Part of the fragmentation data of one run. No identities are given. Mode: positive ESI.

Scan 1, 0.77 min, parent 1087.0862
120.080	947;
165.013	567;
166.085	1709;
359.189	632;
602.041	550;
666.386	559;
678.215	607;
856.717	510;
901.228	567;
922.010	9999;
923.018	2541;
924.007	988

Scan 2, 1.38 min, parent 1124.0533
110.071	1017;
118.072	1886;
146.061	1294;
147.060	1035;
159.092	868;
188.069	6137;
189.044	1053;
189.069	1072;
203.050	8241;
204.052	2607;
205.096	9999;
206.096	980;
271.218	1035;
364.703	814;
366.220	887;
378.177	850;
431.163	832;
432.175	887;
497.242	832;
524.190	795;
525.342	980;
544.250	832;
607.330	850;
608.305	961;
609.320	943;
626.636	943;
694.327	924;
700.327	961;
712.161	1109;
814.938	924;
822.224	850;
822.520	1127;
922.009	3161;
923.005	1516;
943.627	906;
943.991	3125

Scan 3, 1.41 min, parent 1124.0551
91.054	1374;
188.071	7294;
189.077	994;
191.125	1374;
203.054	8222;
204.047	994;
205.056	1522;
205.097	9999;
206.098	1692;
226.169	994;
302.118	1099;
327.127	1015;
335.176	1311;
370.160	1438;
381.113	1036;
382.108	1163;
384.162	1395;
398.146	1163;
520.129	1078;
521.259	1036;
552.270	1036;
589.194	1078;
596.153	1332;
618.279	1015;
632.252	1078;
676.347	1057;
729.319	1141;
735.160	1057;
805.680	1057;
922.005	1628;
922.019	1459;
923.025	1712;
943.997	3149;
944.987	1459;
959.429	1120;
1032.850	1226

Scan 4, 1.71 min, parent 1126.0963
132.077	1605;
159.087	1077;
171.178	1483;
188.072	3740;
189.079	1769;
190.095	1402;
203.051	9999;
204.054	1849;
204.177	1240;
205.044	1260;
205.097	9755;
206.096	1992;
207.101	1219;
307.783	1016;
379.109	894;
389.232	1321;
471.458	935;
496.422	935;
513.964	1036;
524.249	1057;
531.218	894;
532.153	1077;
535.189	1118;
595.576	1118;
684.524	1118;
720.370	935;
728.583	1057;
753.153	1016;
770.585	1118;
855.553	1036;
922.009	1544;
923.006	1016;
923.063	1057;
925.172	996;
943.990	1199;
944.983	935

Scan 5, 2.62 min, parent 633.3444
147.076	1367;
171.113	626;
181.131	768;
187.180	565;
199.105	531;
201.084	653;
209.130	592;
212.133	551;
226.118	646;
227.102	755;
231.092	707;
237.127	531;
244.129	9999;
245.091	565;
245.133	1258;
245.183	558;
246.136	1204;
285.144	762;
300.193	585;
337.119	912;
343.196	571;
353.142	524;
354.213	565;
372.213	585;
391.198	578;
439.750	531;
471.293	707;
472.291	531;
513.299	857;
514.311	612;
579.314	565;
580.312	666;
615.326	878;
616.332	660;
630.303	537;
631.315	524

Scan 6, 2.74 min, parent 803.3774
84.080	1242;
101.105	566;
129.100	707;
185.095	857;
198.123	967;
199.908	574;
226.124	566;
244.128	1037;
244.162	574;
258.142	1030;
318.129	590;
327.169	652;
328.120	590;
332.145	2264;
340.158	896;
344.144	574;
345.281	590;
356.157	590;
357.208	621;
373.173	621;
374.177	739;
398.207	597;
416.991	590;
431.211	1572;
443.329	621;
444.242	1045;
445.288	637;
454.230	975;
470.226	739;
472.240	3813;
473.249	731;
601.281	637;
681.316	597;
687.339	621;
786.366	574;
803.377	9999

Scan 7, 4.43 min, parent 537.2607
86.093	3813;
110.073	2281;
114.109	2250;
136.079	3437;
137.081	2500;
156.060	2187;
166.085	4218;
193.147	2531;
197.166	2749;
213.164	3718;
215.139	3061;
217.128	2438;
219.127	2187;
227.100	2438;
229.153	9999;
235.143	3405;
244.127	5283;
252.130	2093;
266.164	2375;
275.128	2031;
277.152	8153;
287.137	3217;
287.184	2125;
298.353	2063;
305.146	2187;
316.193	2219;
343.157	2219;
374.183	2093;
382.251	2063;
383.234	4438;
404.202	2156;
470.742	2093;
477.232	3999;
489.678	2125;
525.270	2125;
530.724	2063

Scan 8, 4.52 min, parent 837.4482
187.103	871;
229.150	1019;
230.113	4475;
231.115	893;
244.133	1617;
245.113	2668;
296.192	1334;
331.163	1859;
341.179	1019;
344.180	9999;
345.183	1261;
360.190	1124;
440.251	924;
441.241	871;
459.250	861;
495.210	1155;
527.273	1082;
583.322	1229;
609.346	830;
612.352	1071;
635.345	1030;
653.356	966;
671.865	1733;
672.371	1082;
682.379	1061;
707.408	2489;
708.415	1135;
709.414	1019;
723.425	924;
725.415	6122;
726.422	2301;
727.408	935;
777.682	945;
821.369	903;
835.514	903;
837.456	3308

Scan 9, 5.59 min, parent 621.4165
84.085	1183;
134.999	868;
141.069	1183;
175.146	980;
199.105	998;
230.198	850;
233.954	980;
267.886	1516;
279.086	1202;
289.121	1202;
297.174	1017;
297.249	1109;
304.979	961;
311.948	850;
313.206	1183;
318.917	814;
320.951	850;
326.132	906;
330.188	924;
331.199	1127;
333.355	1164;
357.244	1238;
361.306	924;
367.187	868;
368.228	980;
377.919	1294;
402.478	1164;
405.106	1312;
442.502	887;
452.823	961;
452.916	850;
456.154	1238;
526.490	1276;
561.144	850;
584.985	961;
621.417	9999

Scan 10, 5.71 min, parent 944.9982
57.003	4673;
95.083	5608;
147.062	6636;
155.100	5234;
159.029	6167;
193.164	5703;
201.113	3645;
217.201	7195;
245.124	3924;
246.187	5047;
267.749	3645;
280.133	5234;
314.894	4580;
347.157	3832;
363.183	4111;
401.223	4860;
416.176	4298;
422.359	5419;
430.202	4673;
439.362	5983;
440.364	9999;
442.385	4206;
467.122	5139;
541.679	3645;
598.389	4111;
601.027	5234;
615.381	3740;
642.919	3924;
669.222	4206;
686.315	4206;
776.945	3740;
814.213	4206;
853.032	4206;
903.163	4955;
905.160	4768;
944.986	5326

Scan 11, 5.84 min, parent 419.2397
99.039	484;
133.066	662;
135.126	474;
139.076	415;
143.026	563;
143.090	651;
164.929	415;
168.172	543;
176.071	454;
192.976	464;
196.065	583;
201.087	553;
202.106	454;
210.997	444;
214.919	513;
215.922	474;
222.934	405;
231.056	750;
240.077	612;
248.993	454;
251.140	641;
263.025	444;
269.953	474;
283.079	513;
292.072	424;
296.074	612;
296.800	474;
304.147	454;
321.151	415;
332.866	572;
345.991	444;
352.186	543;
376.259	444;
417.215	424;
417.251	484;
419.242	9999

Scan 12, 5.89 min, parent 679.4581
146.145	871;
184.035	912;
187.085	612;
192.993	735;
198.967	694;
216.987	1279;
227.031	721;
239.068	884;
257.129	612;
261.119	680;
264.106	776;
301.010	939;
304.858	748;
308.943	680;
311.258	1251;
327.210	748;
333.149	612;
334.958	626;
350.201	803;
352.967	612;
353.090	612;
353.194	612;
370.982	1047;
372.156	626;
437.185	1251;
438.195	735;
444.964	612;
479.482	735;
522.222	721;
527.237	748;
528.245	612;
550.315	680;
556.141	680;
589.195	735;
617.010	626;
679.456	9999

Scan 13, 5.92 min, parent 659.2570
54.908	1316;
59.949	1794;
104.051	1220;
107.088	1148;
110.075	1172;
115.039	1627;
117.086	1196;
153.121	1411;
167.080	1172;
176.992	1268;
195.002	1794;
210.982	1411;
237.222	1148;
243.149	2368;
244.126	1100;
251.035	1100;
256.971	1531;
269.034	1339;
278.134	1124;
293.021	1459;
311.258	3803;
312.262	2081;
330.993	2464;
349.005	9999;
351.020	1339;
351.251	1196;
402.274	1388;
416.139	1100;
423.033	1100;
481.059	1411;
502.060	1675;
595.028	1220;
599.259	1100;
600.886	1603;
639.923	1316;
657.174	1937

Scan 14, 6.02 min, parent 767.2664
136.930	1599;
151.013	1428;
173.056	1385;
229.049	2473;
247.055	3005;
255.951	1215;
290.928	1194;
308.941	1172;
311.256	3198;
312.260	1620;
341.263	1236;
346.964	1813;
364.973	5629;
365.980	1130;
368.456	1215;
375.218	1279;
390.229	1365;
419.899	1236;
453.194	2685;
456.128	1151;
465.182	1130;
467.161	1343;
506.148	1172;
521.212	1855;
521.272	1236;
527.145	1876;
543.707	1450;
566.913	2025;
583.170	9999;
583.263	1514;
584.175	2580;
585.178	2495;
591.517	1130;
601.626	1236;
660.247	1236;
675.221	1684

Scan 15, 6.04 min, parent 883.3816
116.037	1055;
120.078	854;
131.003	964;
230.093	909;
299.994	727;
326.272	1127;
330.953	945;
331.199	745;
352.253	1455;
362.940	854;
389.217	909;
438.205	745;
453.188	9999;
453.263	909;
454.186	5800;
455.184	2199;
455.242	1218;
470.130	800;
500.004	982;
513.518	709;
534.973	854;
543.221	727;
588.495	727;
610.769	727;
646.305	727;
675.231	763;
688.181	727;
698.204	782;
724.586	727;
729.636	982;
735.727	1654;
755.064	964;
792.000	745;
819.479	800;
838.694	945;
878.746	782

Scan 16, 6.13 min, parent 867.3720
437.193	898;
453.168	9999;
454.168	2973;
455.171	1338

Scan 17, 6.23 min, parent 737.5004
84.083	1062;
120.080	842;
202.884	879;
204.112	1227;
212.006	861;
213.153	989;
218.151	915;
222.180	842;
229.024	1025;
248.798	915;
270.247	879;
323.254	861;
337.261	897;
360.196	1153;
383.208	842;
396.993	842;
398.230	1099;
437.192	5532;
438.198	1867;
439.201	934;
456.689	1062;
475.117	1172;
487.933	1080;
527.025	915;
542.272	879;
548.185	989;
563.501	879;
584.211	989;
644.020	952;
655.256	952;
668.075	897;
706.417	1062;
733.232	842;
733.442	879;
734.546	842;
737.501	9999

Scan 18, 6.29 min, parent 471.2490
185.102	415;
195.001	587;
311.258	1321;
312.264	552;
413.205	1620;
413.297	415;
431.216	9999;
432.219	865;
447.181	1523;
448.187	572;
465.184	481

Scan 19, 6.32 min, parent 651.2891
115.076	761;
117.054	906;
139.062	664;
146.025	712;
155.011	3491;
165.097	737;
173.019	1799;
191.177	701;
206.024	773;
211.037	701;
229.049	1171;
231.110	809;
238.297	785;
239.982	1014;
243.167	676;
244.139	688;
251.237	809;
290.036	918;
291.001	688;
291.037	809;
308.726	676;
325.274	9999;
325.343	1099;
326.275	2632;
327.281	1932;
328.106	857;
342.756	701;
423.688	773;
435.197	1051;
438.729	857;
444.884	724;
448.194	809;
468.524	918;
490.928	870;
496.230	701;
560.245	688

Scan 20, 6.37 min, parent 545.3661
121.100	1175;
135.087	1047;
147.079	1196;
160.074	897;
161.958	1047;
167.024	1153;
176.060	769;
194.975	790;
227.099	1218;
252.265	833;
254.046	1153;
258.214	1004;
281.012	897;
285.025	1474;
292.902	1261;
296.098	1581;
300.848	854;
311.278	1239;
316.090	812;
331.185	940;
334.169	812;
336.885	769;
337.104	769;
337.203	1196;
339.983	1111;
348.993	1282;
349.193	790;
362.221	833;
372.182	812;
431.204	1089;
433.987	1175;
448.190	748;
461.182	1004;
475.200	897;
503.325	1132;
545.367	9999

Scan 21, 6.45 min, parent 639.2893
98.986	1327;
113.059	1050;
131.001	1128;
149.014	1050;
149.053	1228;
155.010	2793;
155.046	1505;
157.007	1089;
180.202	1109;
207.016	990;
209.018	1089;
213.121	1089;
234.121	1247;
234.971	1267;
245.018	1109;
251.159	1208;
257.248	1505;
259.096	1286;
261.013	1109;
290.038	2138;
311.011	1168;
311.053	1366;
312.266	1050;
313.272	9999;
313.327	1228;
314.276	3762;
337.115	1030;
344.189	1128;
353.310	1050;
368.018	1109;
405.923	990;
435.185	1228;
449.267	1565;
489.924	1128;
496.228	1050;
637.476	1149

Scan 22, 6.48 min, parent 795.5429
142.947	1603;
173.111	1299;
175.128	1188;
192.995	1437;
234.182	1409;
263.102	1437;
333.980	1658;
362.925	1299;
363.312	1409;
364.935	1463;
365.319	1160;
451.170	2707;
452.171	1629;
453.174	1160;
454.216	1850;
465.148	1354;
509.234	1520;
546.248	1299;
561.215	1160;
597.290	1437;
603.525	1492;
608.173	1160;
611.118	1188;
616.062	1326;
620.179	1271;
631.178	1520;
663.357	1354;
664.709	1437;
674.301	1684;
681.040	1188;
685.014	1520;
701.154	1243;
721.363	2237;
774.553	1658;
792.666	1492;
795.542	9999

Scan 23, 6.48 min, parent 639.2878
68.924	1323;
102.067	1113;
104.998	1135;
136.073	1197;
155.011	3361;
167.021	1302;
174.119	1092;
195.006	1113;
199.102	1008;
217.128	1533;
229.159	1786;
244.133	1428;
249.840	987;
270.934	1135;
309.011	1681;
310.268	1113;
311.257	1050;
313.273	9999;
314.277	3361;
315.281	1954;
325.304	1008;
326.064	1155;
326.283	1344;
401.234	1008;
411.929	1366;
423.225	1177;
428.192	1428;
432.800	1071;
433.227	2732;
449.272	1218;
458.484	1240;
476.275	1197;
477.278	1092;
485.105	1008;
519.295	1177;
630.359	1030

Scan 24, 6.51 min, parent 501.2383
87.081	1105;
103.044	1255;
139.114	1086;
149.065	1180;
162.052	1161;
164.921	1030;
175.146	1311;
177.125	1142;
181.129	1535;
213.165	1161;
221.091	1124;
242.220	1030;
251.083	1479;
262.065	1124;
273.045	1086;
286.729	1217;
290.936	1311;
294.903	1217;
313.279	1124;
317.141	4233;
318.162	1030;
335.153	9999;
335.215	1161;
335.671	1236;
336.159	1966;
337.068	1405;
337.151	992;
353.163	3259;
354.024	992;
354.165	2566;
359.182	1011;
369.090	1217;
409.189	4570;
409.363	1367;
410.192	1629;
481.260	1217

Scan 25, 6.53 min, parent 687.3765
317.143	1333;
335.153	1772;
336.155	571;
352.324	410;
353.162	2023;
354.164	601;
375.145	494;
409.073	417;
409.188	9999;
410.193	1356;
411.194	488;
412.871	428;
413.174	756;
413.259	648;
595.329	511

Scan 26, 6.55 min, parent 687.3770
190.065	575;
228.994	961;
242.882	740;
275.207	586;
295.152	630;
317.134	1171;
326.674	575;
335.150	2585;
336.152	1369;
349.008	630;
353.165	1977;
354.155	663;
356.092	586;
363.115	663;
365.323	586;
367.309	552;
370.080	619;
373.222	575;
389.150	541;
402.191	597;
406.127	718;
407.201	652;
409.188	9999;
410.188	2077;
410.348	652;
411.204	961;
413.174	1039;
413.269	586;
416.095	674;
421.122	729;
422.915	597;
457.152	552;
539.291	575;
558.059	884;
565.112	674;
595.327	928

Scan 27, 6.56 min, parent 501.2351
107.086	840;
125.021	1046;
135.080	776;
140.100	808;
140.965	951;
170.046	903;
176.095	998;
213.046	776;
216.071	887;
223.049	1030;
233.018	983;
239.234	1062;
242.084	1014;
292.157	840;
301.176	935;
317.141	5009;
317.247	824;
318.143	792;
318.254	967;
335.114	776;
335.151	9999;
336.158	3217;
337.157	919;
347.183	840;
353.161	3691;
353.983	887;
354.163	2060;
362.130	1141;
382.205	951;
389.126	760;
400.148	824;
409.189	3772;
410.195	1886;
412.171	967;
421.216	792;
499.288	760

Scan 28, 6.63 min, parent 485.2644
88.940	1146;
120.962	1061;
140.067	891;
142.072	905;
153.057	962;
155.011	806;
177.001	1019;
195.003	834;
211.968	848;
228.970	919;
237.032	679;
250.076	877;
284.139	778;
295.941	905;
300.283	834;
307.223	834;
308.992	749;
325.271	2729;
327.379	693;
329.126	792;
354.095	763;
382.318	820;
383.718	778;
385.348	905;
414.851	848;
427.221	2121;
433.135	848;
438.996	792;
445.232	9999;
445.289	679;
446.240	1415;
446.294	1216;
447.059	721;
461.198	1047;
482.450	749;
483.329	721

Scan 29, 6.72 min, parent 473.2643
102.089	879;
147.000	751;
147.065	662;
151.008	764;
161.092	726;
161.961	713;
165.067	803;
170.806	981;
176.988	701;
188.851	841;
223.041	713;
228.970	726;
229.153	662;
234.995	612;
249.093	637;
256.152	599;
266.113	764;
309.992	815;
313.279	1771;
328.953	713;
334.024	942;
337.966	777;
354.990	739;
370.073	803;
372.666	803;
381.157	599;
389.076	1095;
390.677	688;
392.944	751;
413.261	599;
415.222	955;
431.241	599;
433.232	9999;
434.232	1949;
434.684	879;
467.196	688

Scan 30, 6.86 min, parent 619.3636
132.015	1383;
212.133	1044;
223.902	1116;
242.279	1068;
273.153	1116;
286.040	1165;
313.220	1481;
313.287	1238;
323.177	1213;
325.182	1699;
330.924	1189;
353.273	1019;
374.133	1044;
389.978	1141;
395.968	1383;
401.203	1286;
410.063	1165;
419.003	1262;
446.000	1601;
462.182	1311;
467.225	1286;
476.770	1650;
478.990	1359;
485.241	1044;
493.261	1311;
498.112	1141;
523.213	1044;
527.372	1189;
531.998	1165;
561.342	1189;
570.968	1335;
573.362	2379;
587.362	1189;
600.559	1044;
611.226	1141;
619.362	9999

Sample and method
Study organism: Homo sapiens
MS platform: maXis
Preparation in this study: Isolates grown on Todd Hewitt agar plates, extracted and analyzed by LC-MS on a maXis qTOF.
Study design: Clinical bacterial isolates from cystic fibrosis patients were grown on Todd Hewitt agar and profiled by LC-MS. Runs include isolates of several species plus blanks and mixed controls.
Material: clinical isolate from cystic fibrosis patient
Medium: Todd Hewitt agar
Study: CF Strains Todd Hewitt Agar
Keywords: Cystic fibrosis, bacterial isolates
Accession: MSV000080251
